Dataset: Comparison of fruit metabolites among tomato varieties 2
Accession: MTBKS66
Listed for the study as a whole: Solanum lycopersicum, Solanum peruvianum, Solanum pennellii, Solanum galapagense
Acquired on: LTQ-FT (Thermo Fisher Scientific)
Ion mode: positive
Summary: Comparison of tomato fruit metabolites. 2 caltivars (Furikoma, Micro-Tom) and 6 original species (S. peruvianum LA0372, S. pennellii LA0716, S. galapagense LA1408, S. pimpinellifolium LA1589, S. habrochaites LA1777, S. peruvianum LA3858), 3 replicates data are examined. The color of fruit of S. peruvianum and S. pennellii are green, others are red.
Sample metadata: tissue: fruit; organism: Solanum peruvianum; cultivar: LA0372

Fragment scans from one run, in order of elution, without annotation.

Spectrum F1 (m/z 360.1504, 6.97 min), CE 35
342.8319 | 48%; 342.1712 | 12%; 324.7818 | 100%; 288.7535 | 10%; 198.1281 | 3%; 180.1613 | 6%; 162.9500 | 4%; 145.0900 | 3%; 136.0731 | 9%

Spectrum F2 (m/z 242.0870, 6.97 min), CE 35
224.8546 | 46%; 223.9954 | 100%; 207.0449 | 15%; 198.1987 | 3%; 188.9996 | 16%

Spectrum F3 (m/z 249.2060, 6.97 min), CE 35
232.0778 | 4%; 231.0433 | 17%; 175.0947 | 7%; 173.0950 | 100%; 115.0403 | 27%; 101.0014 | 5%

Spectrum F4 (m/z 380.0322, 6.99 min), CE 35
311.9144 | 100%

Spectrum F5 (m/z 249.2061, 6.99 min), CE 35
232.0147 | 4%; 230.9968 | 16%; 175.0555 | 7%; 173.0052 | 100%; 117.1297 | 16%; 115.0002 | 34%; 101.0540 | 8%

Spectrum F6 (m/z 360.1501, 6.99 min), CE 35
343.0047 | 42%; 342.1757 | 33%; 324.9053 | 100%; 324.1786 | 10%; 306.8306 | 8%; 288.8329 | 13%; 258.8812 | 4%; 136.0953 | 8%; 127.0883 | 4%; 118.9766 | 4%

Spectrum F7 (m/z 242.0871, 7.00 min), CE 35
232.9075 | 16%; 225.0713 | 15%; 224.1149 | 100%; 214.1108 | 5%; 210.1797 | 5%; 204.2205 | 12%; 196.0394 | 9%; 189.1160 | 16%; 180.2325 | 8%; 156.0671 | 11%

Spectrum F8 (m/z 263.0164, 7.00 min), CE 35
245.0593 | 100%; 228.0545 | 26%; 227.0292 | 16%; 217.1193 | 35%; 199.2351 | 3%; 148.1104 | 6%; 134.0279 | 9%

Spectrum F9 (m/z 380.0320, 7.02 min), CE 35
311.9143 | 100%

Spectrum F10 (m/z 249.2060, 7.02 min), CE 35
231.1832 | 12%; 174.9470 | 7%; 172.9928 | 100%; 117.1403 | 11%; 114.9931 | 34%; 101.0629 | 5%

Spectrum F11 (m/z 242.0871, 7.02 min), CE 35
232.7853 | 25%; 225.0400 | 82%; 224.1610 | 100%; 214.2137 | 19%; 204.0099 | 49%; 196.0957 | 31%; 182.0827 | 21%; 180.0825 | 19%; 176.1626 | 25%; 156.1414 | 25%

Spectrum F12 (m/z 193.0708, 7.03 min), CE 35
184.0674 | 47%; 175.0369 | 100%; 170.1083 | 17%; 164.9238 | 15%; 161.2072 | 11%; 156.9333 | 16%; 152.0287 | 18%; 149.0039 | 10%; 147.0105 | 92%; 97.1169 | 9%

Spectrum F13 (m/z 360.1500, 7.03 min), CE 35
343.0294 | 49%; 342.1061 | 38%; 325.0345 | 100%; 324.4012 | 35%; 306.7457 | 21%; 288.8521 | 12%; 272.2788 | 82%; 271.2491 | 10%; 198.1634 | 23%; 145.0629 | 10%

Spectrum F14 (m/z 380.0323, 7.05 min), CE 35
311.9185 | 100%

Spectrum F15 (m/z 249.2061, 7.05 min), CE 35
231.0315 | 19%; 174.9179 | 6%; 173.0182 | 100%; 115.0209 | 34%; 100.9467 | 6%

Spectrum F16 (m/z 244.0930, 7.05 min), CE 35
112.1043 | 100%

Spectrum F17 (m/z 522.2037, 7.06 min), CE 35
504.1933 | 37%; 503.0882 | 13%; 486.6693 | 69%; 361.1214 | 14%; 360.3514 | 18%; 342.8362 | 41%; 324.8878 | 100%; 319.1371 | 19%; 288.9147 | 12%; 183.1187 | 14%

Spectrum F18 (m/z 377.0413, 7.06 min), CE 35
359.1181 | 5%; 309.0491 | 100%; 308.0653 | 40%

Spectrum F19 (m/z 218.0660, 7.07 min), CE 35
201.1947 | 46%; 200.1445 | 100%; 182.1244 | 14%; 176.1084 | 5%; 172.1539 | 58%; 159.1804 | 14%; 154.1664 | 12%; 116.1528 | 16%; 115.1328 | 5%; 114.1434 | 8%

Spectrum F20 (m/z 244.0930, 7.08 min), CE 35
112.0971 | 100%

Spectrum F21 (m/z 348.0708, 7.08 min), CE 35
136.0622 | 100%; 119.0759 | 5%

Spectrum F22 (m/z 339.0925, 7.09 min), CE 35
322.0737 | 15%; 321.0778 | 100%; 317.2830 | 17%; 304.0649 | 12%; 303.0449 | 38%; 277.0939 | 13%; 210.1152 | 12%; 206.2264 | 10%; 177.0399 | 36%; 129.9178 | 9%

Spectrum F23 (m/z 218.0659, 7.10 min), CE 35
201.1058 | 37%; 200.0181 | 100%; 190.0883 | 14%; 176.1652 | 13%; 172.1877 | 90%; 158.1027 | 33%; 156.1483 | 7%; 154.1676 | 13%; 140.0597 | 6%; 114.1392 | 6%

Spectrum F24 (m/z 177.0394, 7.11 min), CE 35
159.0366 | 4%; 141.0203 | 100%; 129.1602 | 7%; 95.1294 | 6%

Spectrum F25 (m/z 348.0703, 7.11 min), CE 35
136.0717 | 100%; 119.1211 | 5%

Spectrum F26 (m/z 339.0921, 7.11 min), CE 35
322.2999 | 8%; 321.0093 | 100%; 304.0889 | 6%; 303.2068 | 24%; 279.0645 | 12%; 276.9715 | 8%; 265.1364 | 8%; 191.0705 | 12%; 177.0917 | 34%; 169.0992 | 10%

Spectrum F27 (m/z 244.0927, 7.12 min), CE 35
112.0663 | 100%

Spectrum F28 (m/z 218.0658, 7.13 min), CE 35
201.0786 | 15%; 200.1111 | 67%; 190.0594 | 30%; 186.1685 | 5%; 182.0173 | 18%; 172.1803 | 100%; 159.1068 | 6%; 154.0354 | 33%; 128.1259 | 12%; 116.1514 | 4%

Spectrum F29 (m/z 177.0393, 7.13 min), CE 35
159.0740 | 4%; 140.9611 | 100%; 129.1185 | 8%; 95.1325 | 5%

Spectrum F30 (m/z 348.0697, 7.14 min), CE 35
136.0542 | 100%

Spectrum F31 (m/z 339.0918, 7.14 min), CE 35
329.6574 | 9%; 321.0319 | 100%; 303.2708 | 28%; 276.7779 | 18%; 272.8313 | 8%; 271.8611 | 21%; 205.2108 | 9%; 177.0711 | 73%; 169.1938 | 9%; 141.0023 | 12%

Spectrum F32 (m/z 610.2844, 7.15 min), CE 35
578.2775 | 38%; 449.1966 | 94%; 448.1699 | 45%; 437.1401 | 12%; 398.2252 | 100%; 397.2391 | 46%; 369.2224 | 10%; 366.2330 | 11%; 365.1990 | 7%; 195.0679 | 14%

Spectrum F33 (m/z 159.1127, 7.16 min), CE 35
141.0639 | 100%; 131.1708 | 7%; 117.1563 | 4%; 115.1418 | 4%; 103.1129 | 7%

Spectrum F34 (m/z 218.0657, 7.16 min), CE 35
208.7627 | 7%; 201.0800 | 5%; 200.0977 | 79%; 190.0576 | 18%; 182.0704 | 27%; 174.1067 | 10%; 172.1736 | 100%; 154.1230 | 77%; 128.1535 | 15%

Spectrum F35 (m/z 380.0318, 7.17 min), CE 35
311.9041 | 100%

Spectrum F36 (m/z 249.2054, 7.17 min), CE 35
231.0500 | 10%; 175.0650 | 7%; 173.0264 | 100%; 117.1016 | 10%; 114.9990 | 30%

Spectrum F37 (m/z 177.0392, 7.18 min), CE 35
158.9528 | 4%; 141.0060 | 100%; 129.1046 | 7%; 95.1378 | 6%

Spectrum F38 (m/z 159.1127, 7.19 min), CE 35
142.1741 | 3%; 141.0646 | 100%; 131.1742 | 12%; 127.0983 | 4%; 117.0845 | 4%; 103.1353 | 4%

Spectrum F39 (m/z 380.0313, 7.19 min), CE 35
311.9724 | 100%

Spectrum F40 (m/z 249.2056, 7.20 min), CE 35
231.1671 | 10%; 175.1193 | 6%; 173.1134 | 100%; 117.1013 | 13%; 115.0391 | 36%; 101.0884 | 7%

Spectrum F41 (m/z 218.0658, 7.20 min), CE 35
200.0904 | 77%; 190.0309 | 7%; 182.1134 | 32%; 172.2118 | 75%; 154.1526 | 100%; 128.0835 | 9%

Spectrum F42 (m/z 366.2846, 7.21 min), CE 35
348.1697 | 23%; 306.0244 | 16%; 299.1893 | 5%; 249.9476 | 6%; 249.0645 | 100%; 237.1448 | 12%; 234.1378 | 6%; 219.1259 | 8%; 204.1955 | 21%; 173.0508 | 8%

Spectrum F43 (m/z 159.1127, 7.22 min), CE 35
141.0356 | 100%; 131.1721 | 11%; 117.1585 | 3%; 115.1424 | 6%; 103.0731 | 5%; 102.1359 | 4%

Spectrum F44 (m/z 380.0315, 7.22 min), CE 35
311.9403 | 100%

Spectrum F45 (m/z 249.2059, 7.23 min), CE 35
231.1667 | 8%; 175.1083 | 5%; 173.0455 | 100%; 117.0129 | 12%; 115.0104 | 32%; 100.9921 | 6%

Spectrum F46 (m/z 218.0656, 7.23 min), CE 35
200.0583 | 65%; 182.1315 | 27%; 172.2111 | 63%; 154.0970 | 100%; 128.0895 | 6%

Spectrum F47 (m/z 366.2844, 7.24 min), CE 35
349.0267 | 12%; 347.9692 | 10%; 320.1597 | 8%; 305.9101 | 20%; 291.1234 | 5%; 274.0985 | 5%; 249.1240 | 100%; 219.1259 | 9%; 204.0863 | 12%; 172.9835 | 6%

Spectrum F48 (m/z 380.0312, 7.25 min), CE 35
311.9243 | 100%

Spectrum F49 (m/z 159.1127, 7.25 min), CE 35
142.1312 | 5%; 141.0501 | 100%; 131.0977 | 15%; 127.1290 | 5%; 116.9992 | 10%; 115.1055 | 3%; 102.0848 | 3%

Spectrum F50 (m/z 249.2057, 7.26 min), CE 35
231.0378 | 9%; 175.1002 | 8%; 173.0938 | 100%; 117.1011 | 14%; 114.9663 | 32%; 100.9739 | 5%

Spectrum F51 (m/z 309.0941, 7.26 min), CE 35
291.1595 | 10%; 234.1232 | 24%; 233.0240 | 6%; 180.1041 | 100%; 179.0883 | 84%; 163.0199 | 25%; 162.0350 | 24%

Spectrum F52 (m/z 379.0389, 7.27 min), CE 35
310.9291 | 100%; 309.9077 | 29%

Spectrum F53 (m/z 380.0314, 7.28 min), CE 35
311.9660 | 100%

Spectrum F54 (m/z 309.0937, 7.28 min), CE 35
291.1031 | 12%; 234.0237 | 29%; 233.0137 | 8%; 180.0827 | 100%; 179.0733 | 88%; 163.1268 | 24%; 162.0659 | 25%; 145.1069 | 3%

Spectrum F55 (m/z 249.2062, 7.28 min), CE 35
231.0034 | 7%; 174.9883 | 8%; 173.0986 | 100%; 117.1535 | 12%; 115.0039 | 35%

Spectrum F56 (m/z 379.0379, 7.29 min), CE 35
310.9911 | 100%; 309.9867 | 30%

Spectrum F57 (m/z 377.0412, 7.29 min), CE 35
309.0363 | 100%; 308.1276 | 40%

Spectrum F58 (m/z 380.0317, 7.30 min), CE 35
311.9641 | 100%

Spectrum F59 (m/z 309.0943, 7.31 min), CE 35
291.0987 | 11%; 234.1662 | 23%; 233.0991 | 7%; 180.0344 | 100%; 179.0099 | 86%; 163.0541 | 28%; 162.0627 | 23%

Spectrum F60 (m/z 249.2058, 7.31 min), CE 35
231.2734 | 7%; 175.0315 | 9%; 173.0238 | 100%; 117.1227 | 13%; 114.9769 | 32%; 101.0694 | 7%
